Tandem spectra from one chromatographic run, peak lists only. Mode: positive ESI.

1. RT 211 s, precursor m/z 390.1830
84.083, 1000; 288.145, 336; 144.100, 287; 144.108, 215; 270.134, 197
289.142, 89; 124.076, 74; 271.138, 57; 288.161, 53; 372.195, 53
142.086, 52; 127.042, 50; 169.106, 41; 145.109, 40

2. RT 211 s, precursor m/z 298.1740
217.075, 1000; 238.179, 697; 135.111, 363; 281.150, 363; 220.179, 309
220.160, 259; 238.196, 213; 241.055, 203; 100.113, 201; 93.075, 186
199.064, 184; 105.071, 177; 119.052, 174; 126.135, 174

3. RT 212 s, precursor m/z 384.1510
330.149, 1000; 331.155, 184; 348.157, 135; 366.171, 43; 367.173, 33

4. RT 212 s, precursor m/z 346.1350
265.082, 1000; 253.090, 746; 328.153, 659; 266.091, 452; 310.148, 441
265.097, 402; 237.091, 344; 265.193, 341; 225.089, 241; 329.159, 171
231.090, 160; 267.100, 160; 197.097, 141; 267.113, 138

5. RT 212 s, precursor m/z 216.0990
123.068, 1000; 123.076, 268; 129.077, 197; 157.086, 147; 115.056, 123
201.064, 119; 202.081, 116; 134.072, 114; 144.079, 104; 173.086, 102
201.077, 96; 201.109, 95; 146.030, 90; 181.153, 88

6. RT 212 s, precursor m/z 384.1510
330.149, 1000; 331.154, 249; 366.171, 103; 348.154, 101; 348.168, 83

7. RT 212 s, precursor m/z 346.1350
265.090, 1000; 253.091, 361; 209.096, 256; 328.153, 189; 225.088, 175
207.083, 173; 265.115, 158; 328.164, 127; 237.092, 104; 283.098, 96
112.114, 88; 329.182, 82; 265.183, 80; 328.130, 78

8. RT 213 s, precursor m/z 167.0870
84.962, 1000; 152.064, 485; 165.082, 478; 165.069, 402; 69.047, 294
152.056, 182; 139.063, 152; 139.051, 131; 125.053, 129; 151.059, 106
81.072, 103; 127.057, 98; 79.057, 84; 167.088, 75

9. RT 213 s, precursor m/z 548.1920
288.147, 1000; 245.140, 883; 202.106, 515; 464.167, 453; 530.246, 339
384.215, 298; 444.170, 298; 464.190, 298; 243.073, 286; 268.072, 286
452.093, 286; 152.077, 263; 447.170, 263; 406.138, 246

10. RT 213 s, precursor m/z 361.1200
316.211, 1000; 261.133, 760; 132.075, 615; 94.079, 567; 261.125, 452
320.132, 398; 299.139, 338; 225.092, 317; 112.108, 297; 197.131, 297
144.100, 284; 202.101, 284; 138.077, 263; 238.114, 263

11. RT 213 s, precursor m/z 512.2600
244.140, 1000; 495.274, 543; 118.087, 516; 84.086, 463; 288.147, 433
494.266, 410; 306.172, 330; 207.141, 314; 391.189, 266; 175.127, 255
205.070, 250; 241.158, 250; 153.110, 240; 187.059, 240

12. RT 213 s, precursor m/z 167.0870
84.961, 1000; 152.063, 716; 165.068, 453; 151.099, 255; 167.087, 230
127.054, 168; 81.078, 143; 165.077, 135; 84.971, 130; 112.079, 113
141.068, 105; 69.042, 100; 94.064, 98; 105.072, 98

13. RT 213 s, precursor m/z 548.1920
245.138, 1000; 288.150, 471; 464.178, 367; 288.138, 304; 145.114, 294
144.100, 233; 376.078, 186; 465.165, 183; 270.135, 172; 84.082, 161
531.286, 161; 171.102, 154; 245.160, 147; 274.092, 140

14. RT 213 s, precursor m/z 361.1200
261.130, 1000; 261.145, 581; 280.073, 557; 132.063, 517; 107.050, 446
280.116, 308; 127.043, 284; 84.080, 252; 112.114, 241; 144.099, 237
299.168, 217; 238.117, 213; 205.099, 209; 79.061, 205

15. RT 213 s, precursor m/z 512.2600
306.156, 1000; 118.088, 897; 288.144, 889; 144.104, 797; 84.080, 591
269.140, 283; 244.135, 256; 466.162, 240; 189.132, 239; 292.030, 209
495.221, 163; 297.176, 155; 414.129, 155; 127.043, 147

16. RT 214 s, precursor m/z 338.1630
214.145, 1000; 107.051, 827; 132.068, 246; 215.147, 142; 232.155, 118
129.114, 102; 274.101, 100; 100.079, 99; 320.122, 93; 72.088, 91
178.138, 86; 210.041, 86; 105.072, 76; 202.073, 76

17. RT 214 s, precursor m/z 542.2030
306.159, 1000; 524.213, 384; 306.171, 378; 198.120, 327; 213.088, 319
270.135, 319; 506.182, 302; 358.036, 298; 379.198, 298; 351.140, 278
506.209, 266; 178.090, 233; 498.321, 204; 323.128, 188

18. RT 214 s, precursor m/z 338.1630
107.051, 1000; 214.142, 643; 214.152, 426; 213.147, 216; 132.066, 199
225.098, 126; 292.183, 119; 112.118, 90; 215.150, 89; 338.161, 83
196.107, 82; 208.049, 80; 166.056, 78; 220.099, 78

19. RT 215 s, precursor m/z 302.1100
146.062, 1000; 178.088, 313; 107.051, 245; 147.066, 163; 253.087, 57
147.047, 50; 245.102, 43; 196.099, 38; 79.058, 38; 118.063, 36
220.095, 35; 259.188, 35; 259.117, 34; 91.058, 33

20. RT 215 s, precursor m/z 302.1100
146.059, 1000; 107.052, 444; 146.068, 382; 178.086, 247; 147.067, 150
107.045, 116; 147.043, 98; 243.105, 79; 253.092, 73; 245.099, 71
118.070, 69; 133.069, 62; 253.081, 59; 175.082, 58

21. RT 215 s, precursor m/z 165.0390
115.059, 1000; 121.030, 721; 163.051, 584; 139.057, 528; 115.051, 518
163.060, 504; 116.061, 383; 83.063, 334; 91.056, 334; 107.051, 307
79.058, 274; 133.030, 267; 116.069, 234; 146.096, 194

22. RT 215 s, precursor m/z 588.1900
288.144, 1000; 301.072, 856; 302.083, 197; 270.136, 191; 144.103, 162
289.156, 113; 289.144, 69; 84.078, 54; 84.084, 41; 270.152, 41
252.127, 38; 187.064, 34; 586.350, 34; 327.119, 34

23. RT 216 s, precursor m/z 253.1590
153.105, 1000; 125.108, 992; 181.170, 738; 153.097, 533; 99.097, 288
125.115, 238; 171.126, 231; 99.089, 226; 154.112, 191; 84.963, 191
135.096, 187; 166.051, 185; 153.116, 172; 178.074, 147

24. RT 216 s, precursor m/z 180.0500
152.061, 1000; 151.055, 308; 153.070, 288; 77.041, 203; 79.059, 177
90.055, 160; 128.050, 119; 178.069, 114; 93.073, 99; 137.062, 97
120.079, 94; 106.067, 92; 127.058, 87; 95.977, 80

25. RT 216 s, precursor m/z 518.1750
245.139, 1000; 140.038, 318; 158.081, 195; 446.154, 186; 140.071, 152
122.028, 108; 464.164, 104; 194.117, 88; 446.173, 75; 220.039, 73
447.166, 71; 176.092, 58; 246.146, 51; 510.752, 49

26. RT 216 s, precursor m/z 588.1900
301.071, 1000; 288.144, 839; 144.104, 243; 302.079, 204; 288.159, 172
84.082, 126; 289.147, 126; 270.134, 116; 144.098, 92; 145.101, 42
503.161, 40; 407.223, 32; 570.243, 31

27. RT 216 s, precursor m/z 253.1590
153.103, 1000; 84.961, 342; 181.167, 311; 99.091, 233; 125.112, 212
126.118, 162; 125.104, 142; 182.071, 129; 154.106, 75; 181.182, 74
84.082, 73; 171.114, 73; 135.093, 69; 165.068, 66

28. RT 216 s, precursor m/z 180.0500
152.063, 1000; 153.070, 389; 178.071, 144; 140.052, 115; 145.019, 113
152.130, 101; 68.053, 75; 107.077, 75; 77.044, 69; 135.109, 68
151.046, 68; 120.091, 51; 93.062, 49; 107.055, 48

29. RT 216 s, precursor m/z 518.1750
245.141, 1000; 140.036, 270; 122.024, 221; 220.043, 135; 176.092, 134
128.117, 100; 407.714, 99; 446.174, 91; 446.159, 89; 171.102, 71
112.116, 68; 95.053, 65; 464.180, 65; 123.021, 55

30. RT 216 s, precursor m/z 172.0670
157.089, 1000; 170.104, 296; 117.067, 178; 89.940, 148; 83.084, 145
83.090, 133; 143.085, 130; 128.064, 115; 158.091, 115; 144.083, 91
156.094, 91; 103.055, 85; 91.055, 82; 94.062, 79

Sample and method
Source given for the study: cover crops
Study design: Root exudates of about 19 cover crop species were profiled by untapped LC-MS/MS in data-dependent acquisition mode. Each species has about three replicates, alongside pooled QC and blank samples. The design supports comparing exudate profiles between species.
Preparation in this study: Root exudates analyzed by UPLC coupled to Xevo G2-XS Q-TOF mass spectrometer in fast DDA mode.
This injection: material: root exudate
Project: CoverCrop RootExudates LCMS/MS DDA
